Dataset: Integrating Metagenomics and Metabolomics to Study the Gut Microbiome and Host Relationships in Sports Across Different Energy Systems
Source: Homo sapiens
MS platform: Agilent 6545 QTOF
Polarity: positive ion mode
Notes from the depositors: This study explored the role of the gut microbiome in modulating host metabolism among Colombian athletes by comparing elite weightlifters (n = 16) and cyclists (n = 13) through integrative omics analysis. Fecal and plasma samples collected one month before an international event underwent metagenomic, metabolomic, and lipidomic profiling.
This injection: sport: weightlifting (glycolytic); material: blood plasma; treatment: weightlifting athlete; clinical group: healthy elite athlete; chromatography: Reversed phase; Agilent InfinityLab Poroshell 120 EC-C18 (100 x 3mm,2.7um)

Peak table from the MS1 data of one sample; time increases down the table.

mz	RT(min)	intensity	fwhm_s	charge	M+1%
67.998	10.97	1.2e3	22	-	-
102.055	10.98	1.2e3	7	-	-
494.325	11.02	6.2e3	6	-	-
293.175	11.03	3.8e3	4	-	-
219.175	11.03	1.5e3	4	-	-
460.283	11.07	3.6e3	4	-	-
306.280	11.07	3.6e3	4	-	-
385.274	11.07	3.5e3	4	-	-
577.209	11.07	2.7e3	4	-	-
118.097	11.07	1.2e3	11	-	-
118.967	11.07	1.1e3	6	-	-
118.107	11.07	1.1e3	174	-	-
479.337	11.08	4.3e3	6	-	-
508.340	11.08	3.9e3	4	-	-
780.553	11.08	3.1e3	5	-	-
256.301	11.08	1.7e3	11	-	-
93.956	11.08	1.5e3	5	-	-
279.233	11.08	1.2e3	6	-	-
361.273	11.10	7.9e3	4	1	21
609.229	11.10	3.8e3	3	-	-
102.946	11.10	1.3e3	4	-	-
603.262	11.10	1.1e3	8	-	-
483.248	11.12	5.9e3	7	-	-
590.321	11.12	5.4e3	5	-	-
997.626	11.12	3.7e3	4	-	-
642.247	11.12	2.4e3	9	-	-
817.455	11.12	1.9e3	4	2	139
801.982	11.12	1.6e3	4	2	153
622.265	11.12	1.3e3	7	-	-
548.300	11.13	8.0e3	4	2	63
258.110	11.13	7.9e3	5	-	-
623.440	11.13	7.5e3	4	-	-
539.313	11.13	7.4e3	4	2	46
574.260	11.13	6.8e3	6	1	46
790.989	11.13	5.6e3	4	2	85
531.325	11.13	5.2e3	4	2	73
1059.147	11.13	5.1e3	4	-	-
865.342	11.13	4.9e3	7	1	44
798.978	11.13	4.8e3	3	2	95
1083.639	11.13	4.6e3	6	1	72
637.420	11.13	4.0e3	5	-	-
809.467	11.13	3.9e3	4	-	-
604.294	11.13	3.5e3	6	-	-
1069.636	11.13	3.2e3	4	1	76
588.313	11.13	2.8e3	7	1	44
532.822	11.13	2.6e3	5	-	-
591.263	11.13	2.4e3	5	1	31
312.031	11.13	2.1e3	4	-	-
578.257	11.13	2.0e3	6	-	-
1093.132	11.13	1.7e3	4	-	-
807.336	11.13	1.2e3	6	-	-
1090.128	11.15	5.9e3	4	2	143
1080.631	11.15	5.1e3	4	-	-
281.296	11.15	5.1e3	4	-	-
615.262	11.15	3.9e3	6	-	-
240.100	11.15	3.4e3	4	-	-
810.976	11.15	2.6e3	4	-	-
166.063	11.15	2.4e3	5	-	-
364.185	11.15	2.1e3	5	-	-
543.825	11.15	1.8e3	4	-	-
617.262	11.15	1.5e3	5	-	-
803.986	11.17	7.7e3	4	2	63
1074.655	11.17	6.2e3	4	2	159
818.462	11.17	5.3e3	5	2	138
526.330	11.17	4.9e3	4	-	-
558.796	11.17	4.6e3	6	-	-
1087.157	11.17	4.5e3	4	-	-
830.962	11.17	4.0e3	6	2	75
815.986	11.17	3.7e3	5	2	54
802.990	11.17	3.3e3	5	2	99
832.467	11.17	2.7e3	5	-	-
600.261	11.17	2.4e3	4	-	-
571.300	11.17	2.4e3	6	1	46
830.461	11.17	2.2e3	5	-	-
284.331	11.17	1.6e3	6	-	-
601.263	11.17	1.6e3	4	-	-
889.343	11.17	1.5e3	4	-	-
602.258	11.17	1.1e3	5	-	-
643.258	11.18	5.9e3	4	1	34
586.308	11.18	4.7e3	5	1	30
598.260	11.18	3.4e3	5	-	-
569.787	11.18	2.1e3	4	2	64
628.294	11.18	1.9e3	3	-	-
640.286	11.18	1.5e3	8	-	-
472.343	11.18	1.4e3	4	-	-
712.331	11.18	1.3e3	6	-	-
612.233	11.18	1.1e3	4	-	-
658.292	11.20	4.4e3	4	-	-
609.229	11.20	3.9e3	5	1	43
677.217	11.20	2.8e3	4	-	-
687.244	11.20	2.8e3	9	-	-
630.296	11.20	2.6e3	4	-	-
805.555	11.20	2.4e3	29	-	-
633.231	11.20	2.1e3	4	-	-
682.292	11.20	1.9e3	4	-	-
667.186	11.20	1.9e3	3	-	-
691.185	11.20	1.1e3	5	-	-
222.112	11.21	1.3e3	7	-	-
496.340	11.23	4.2e3	6	-	-
279.232	11.23	1.2e3	29	-	-
228.268	11.25	1.2e3	10	-	-
75.935	11.25	1.1e3	4	-	-
315.195	11.26	6.9e3	5	-	-
242.285	11.26	4.3e3	5	-	-
99.948	11.26	4.0e3	20	-	-
189.091	11.26	2.6e3	5	-	-
93.956	11.26	1.7e3	16	-	-
105.070	11.26	1.7e3	18	-	-
165.091	11.26	1.2e3	9	-	-
570.356	11.28	6.8e3	5	1	37
75.946	11.28	6.1e3	16	-	-
133.101	11.28	3.9e3	5	-	-
468.345	11.28	3.1e3	5	1	28
337.178	11.28	2.3e3	6	-	-
351.214	11.28	1.9e3	4	-	-
133.064	11.28	1.5e3	9	-	-
106.992	11.28	1.2e3	27	-	-
478.293	11.30	3.5e3	4	-	-
454.293	11.31	7.6e3	4	-	-
313.274	11.31	7.3e3	9	1	35
333.336	11.31	1.4e3	9	-	-
224.128	11.33	3.7e3	30	-	-
346.010	11.33	1.7e3	22	-	-
585.375	11.33	1.3e3	24	-	-
128.950	11.33	1.2e3	14	-	-
186.222	11.35	1.5e3	7	-	-
619.252	11.36	2.3e3	7	-	-
558.295	11.36	2.2e3	5	-	-
104.118	11.36	1.4e3	6	-	-
807.572	11.36	1.4e3	22	-	-
117.935	11.36	1.1e3	25	-	-
538.309	11.38	7.4e3	6	1	38
459.249	11.38	6.0e3	5	1	34
523.299	11.38	5.9e3	4	2	47
1035.639	11.38	4.3e3	4	-	-
258.110	11.38	4.1e3	4	-	-
1017.675	11.38	3.1e3	3	-	-
566.307	11.38	3.0e3	6	1	43
1084.570	11.38	2.6e3	4	-	-
507.325	11.38	2.5e3	4	-	-
564.316	11.38	2.4e3	4	-	-
533.786	11.38	2.2e3	4	-	-
591.262	11.38	2.1e3	4	-	-
830.499	11.38	1.7e3	5	-	-
588.234	11.38	1.6e3	6	-	-
772.970	11.38	1.6e3	4	-	-
552.262	11.38	1.5e3	4	-	-
823.331	11.38	1.4e3	4	-	-
399.358	11.38	1.4e3	5	-	-
783.336	11.38	1.2e3	5	-	-
770.965	11.40	5.3e3	4	2	63
1074.597	11.40	4.5e3	4	-	-
522.797	11.40	4.3e3	4	-	-
240.099	11.40	3.6e3	4	-	-
515.314	11.40	3.6e3	4	-	-
841.343	11.40	3.2e3	6	1	45
166.063	11.40	3.1e3	4	-	-
580.292	11.40	3.0e3	4	-	-
663.244	11.40	2.6e3	6	1	42
613.421	11.40	2.2e3	4	-	-
525.298	11.40	1.9e3	5	-	-
600.264	11.40	1.5e3	5	-	-
555.293	11.40	1.4e3	7	-	-
586.308	11.40	1.3e3	5	-	-
550.259	11.40	1.3e3	5	-	-
593.262	11.40	1.2e3	4	-	-
863.324	11.40	1.2e3	5	-	-
585.229	11.41	5.1e3	7	1	48
579.263	11.41	4.5e3	6	1	35
780.554	11.41	3.7e3	19	-	-
618.247	11.41	3.0e3	7	-	-
634.291	11.41	3.0e3	6	-	-
616.287	11.41	2.8e3	6	-	-
805.318	11.41	2.7e3	6	1	38
606.297	11.41	2.6e3	6	1	27
653.215	11.41	2.4e3	5	1	36
578.255	11.41	2.1e3	5	-	-
528.309	11.43	5.4e3	4	1	51
506.361	11.43	3.3e3	5	-	-
87.924	11.43	1.1e3	23	-	-
796.526	11.43	1.1e3	9	-	-
568.337	11.45	4.4e3	4	-	-
424.343	11.45	3.4e3	5	-	-
372.311	11.45	2.2e3	4	-	-
102.947	11.45	1.4e3	14	-	-
96.938	11.45	1.1e3	7	-	-
277.216	11.48	2.2e3	4	-	-
605.310	11.48	2.2e3	4	-	-
413.304	11.48	1.4e3	4	-	-
121.072	11.48	1.3e3	4	-	-
222.113	11.48	1.2e3	7	-	-
357.147	11.48	1.1e3	6	-	-
593.342	11.50	1.4e3	4	-	-
339.346	11.51	1.4e3	11	-	-
237.149	11.51	1.3e3	6	-	-
179.143	11.53	3.5e3	4	-	-
239.164	11.53	2.9e3	4	-	-
209.154	11.53	2.8e3	5	-	-
759.631	11.53	1.5e3	7	-	-
315.195	11.53	1.3e3	9	-	-
256.300	11.54	1.4e3	7	-	-
344.318	11.54	1.4e3	5	-	-
119.086	11.56	2.6e3	9	-	-
123.117	11.56	1.2e3	23	-	-
211.133	11.58	5.6e3	4	-	-
338.343	11.58	4.6e3	15	-	-
568.429	11.58	1.3e3	8	-	-
135.117	11.58	1.3e3	27	-	-
476.275	11.59	2.7e3	4	-	-
436.283	11.59	2.0e3	4	-	-
455.338	11.59	1.3e3	6	-	-
284.332	11.61	1.3e3	10	-	-
161.097	11.61	1.2e3	8	-	-
585.229	11.63	4.4e3	6	-	-
618.246	11.63	3.1e3	3	-	-
787.658	11.63	1.4e3	10	-	-
1074.597	11.64	5.7e3	7	-	-
1046.591	11.64	5.2e3	6	-	-
841.342	11.64	4.9e3	8	-	-
591.263	11.64	3.2e3	8	1	54
597.267	11.64	2.0e3	8	-	-
783.958	11.64	1.8e3	5	-	-
1050.605	11.64	1.7e3	5	-	-
1042.591	11.64	1.7e3	6	-	-
949.626	11.64	1.6e3	4	-	-
193.123	11.64	1.5e3	6	-	-
565.316	11.64	1.3e3	7	-	-
823.331	11.64	1.2e3	7	-	-
762.980	11.66	7.2e3	6	2	82
1010.646	11.66	5.6e3	5	2	120
166.063	11.66	4.4e3	5	-	-
314.030	11.66	3.3e3	6	-	-
312.029	11.66	3.3e3	7	-	-
1017.130	11.66	3.0e3	4	-	-
550.260	11.66	2.8e3	7	1	52
567.262	11.66	2.7e3	6	-	-
540.307	11.66	2.6e3	9	-	-
497.048	11.66	2.3e3	4	-	-
497.077	11.66	1.8e3	4	-	-
316.026	11.66	1.8e3	4	-	-
148.533	11.66	1.7e3	5	-	-
522.299	11.66	1.4e3	4	-	-
507.363	11.66	1.4e3	6	-	-
256.003	11.66	1.1e3	4	-	-
754.990	11.68	7.0e3	6	2	75
508.321	11.68	6.3e3	4	2	38
507.325	11.68	5.5e3	6	2	70
552.261	11.68	4.6e3	6	1	38
1014.157	11.68	4.1e3	5	1	48
1043.138	11.68	3.5e3	4	2	179
570.355	11.68	3.4e3	6	-	-
797.474	11.68	1.8e3	4	-	-
240.100	11.68	1.8e3	5	-	-
783.336	11.68	1.6e3	8	-	-
352.188	11.68	1.5e3	4	-	-
419.256	11.68	1.2e3	4	-	-
547.804	11.68	1.1e3	6	-	-
104.127	11.69	6.8e3	6	-	-
450.358	11.69	5.9e3	5	1	37
1063.671	11.69	5.7e3	4	1	65
1091.598	11.69	4.3e3	6	1	64
1047.595	11.69	4.2e3	6	1	65
613.420	11.69	3.9e3	7	1	35
1027.663	11.69	3.9e3	4	2	103
781.455	11.69	2.4e3	6	2	99
1029.120	11.69	2.4e3	5	-	-
842.346	11.69	2.1e3	8	-	-
795.972	11.69	2.0e3	4	-	-
766.486	11.69	1.9e3	7	2	97
780.993	11.69	1.9e3	4	-	-
782.958	11.69	1.6e3	6	2	89
519.390	11.69	1.6e3	6	-	-
593.262	11.69	1.5e3	9	1	54
1079.642	11.69	1.2e3	5	-	-
402.357	11.71	7.8e3	9	1	36
508.339	11.71	7.4e3	4	1	30
459.249	11.71	6.3e3	9	1	38
1035.639	11.71	5.7e3	7	1	66
568.338	11.71	5.3e3	9	1	30
598.266	11.71	4.0e3	8	1	49
580.293	11.71	3.8e3	8	-	-
1075.600	11.71	3.7e3	7	1	50
1094.600	11.71	2.9e3	6	1	49
566.306	11.71	2.2e3	9	-	-
757.491	11.71	2.2e3	6	-	-
1066.651	11.71	2.1e3	4	-	-
1081.634	11.71	1.9e3	6	-	-
704.517	11.71	1.8e3	9	-	-
748.542	11.71	1.7e3	9	-	-
799.943	11.71	1.6e3	6	1	76
863.324	11.71	1.3e3	8	-	-
586.308	11.71	1.2e3	5	-	-
475.222	11.71	1.2e3	8	-	-
585.228	11.73	5.9e3	6	1	42
579.261	11.73	3.1e3	5	1	41
533.787	11.73	1.8e3	7	-	-
283.263	11.73	1.5e3	15	-	-
608.293	11.73	1.4e3	7	-	-
688.328	11.73	1.4e3	7	-	-
830.495	11.73	1.2e3	7	-	-
805.317	11.73	1.2e3	5	-	-
578.256	11.73	1.2e3	8	-	-
1039.672	11.73	1.2e3	10	-	-
634.291	11.74	4.8e3	5	1	34
601.246	11.74	3.6e3	4	-	-
606.297	11.74	3.3e3	4	-	-
653.216	11.74	3.1e3	5	-	-
663.245	11.74	2.7e3	8	-	-
643.187	11.74	2.2e3	6	-	-
616.286	11.74	2.0e3	5	-	-
655.214	11.74	1.4e3	6	-	-
618.248	11.76	3.4e3	6	1	39
105.935	11.76	1.6e3	66	-	-
645.187	11.76	1.5e3	7	-	-
286.311	11.78	1.9e3	7	-	-
584.311	11.78	1.6e3	9	-	-
528.310	11.79	8.0e3	5	1	34
528.411	11.79	3.1e3	12	1	52
605.278	11.79	1.8e3	4	-	-
689.262	11.79	1.7e3	4	-	-
669.201	11.79	1.3e3	4	-	-
228.268	11.79	1.2e3	8	-	-
95.086	11.79	1.1e3	13	-	-
621.275	11.81	4.6e3	5	1	53
1043.705	11.81	4.3e3	4	-	-
611.245	11.81	4.0e3	4	1	44
504.345	11.81	3.5e3	5	-	-
564.323	11.81	3.2e3	5	1	31
644.264	11.81	3.0e3	5	1	65
333.355	11.81	2.7e3	7	-	-
660.490	11.81	2.5e3	10	1	56
534.354	11.81	2.2e3	5	-	-
660.306	11.81	2.0e3	4	-	-
642.300	11.81	1.8e3	5	-	-
485.264	11.81	1.6e3	6	-	-
624.282	11.81	1.5e3	7	-	-
128.950	11.81	1.4e3	9	-	-
133.087	11.81	1.1e3	5	-	-
122.054	11.81	1.1e3	16	-	-
240.269	11.83	4.7e3	5	-	-
616.464	11.83	3.4e3	10	1	32
604.269	11.83	1.6e3	4	-	-
590.331	11.83	1.4e3	5	-	-
89.940	11.83	1.4e3	47	-	-
117.935	11.83	1.3e3	7	-	-
572.438	11.84	3.5e3	10	1	34
316.285	11.84	1.3e3	6	-	-
621.304	11.84	1.2e3	8	-	-
346.009	11.84	1.1e3	15	-	-
333.147	11.86	2.0e3	4	-	-
593.340	11.86	1.2e3	4	-	-
158.154	11.86	1.2e3	18	-	-
135.044	11.87	7.5e3	10	-	-
161.096	11.87	3.0e3	5	-	-
141.113	11.87	1.2e3	9	-	-
93.956	11.87	1.2e3	16	-	-
396.332	11.87	1.1e3	10	-	-
581.309	11.89	6.3e3	6	1	28
440.359	11.89	3.2e3	9	-	-
484.384	11.89	3.1e3	5	1	34
335.280	11.89	1.9e3	6	-	-
379.306	11.89	1.8e3	8	-	-
423.332	11.89	1.2e3	10	-	-
281.248	11.89	1.2e3	8	-	-
102.947	11.89	1.2e3	12	-	-
688.485	11.89	1.1e3	24	-	-
568.429	11.91	1.6e3	17	-	-
372.348	11.92	3.7e3	6	1	41
90.948	11.92	2.6e3	20	-	-
540.366	11.94	5.0e3	5	1	46
78.997	11.94	3.0e3	19	-	-
105.070	11.94	1.6e3	14	-	-
149.060	11.94	1.5e3	48	-	-
121.028	11.94	1.2e3	16	-	-
230.248	11.94	1.1e3	14	-	-
440.315	11.96	3.3e3	4	-	-
219.175	11.96	3.0e3	5	-	-
447.348	11.96	1.7e3	13	-	-
644.458	11.96	1.6e3	18	-	-
502.291	11.97	7.4e3	4	1	19
462.299	11.97	3.1e3	5	1	37
207.175	11.97	2.1e3	4	-	-
429.375	11.97	1.8e3	9	-	-
536.230	11.97	1.4e3	4	-	-
547.161	11.97	1.3e3	5	-	-
569.432	11.97	1.2e3	15	-	-
227.201	11.97	1.1e3	23	-	-
308.296	11.99	2.0e3	6	-	-
222.113	11.99	1.4e3	37	-	-
904.479	11.99	1.2e3	15	-	-
660.308	12.01	3.9e3	10	-	-
568.337	12.01	2.5e3	4	-	-
679.230	12.01	2.4e3	10	-	-
632.312	12.01	2.1e3	10	-	-
611.245	12.02	3.5e3	10	-	-
367.285	12.02	2.3e3	4	-	-
831.336	12.02	1.5e3	7	-	-
660.236	12.02	1.5e3	7	-	-
572.372	12.04	7.4e3	4	1	30
1027.670	12.04	3.9e3	4	1	55
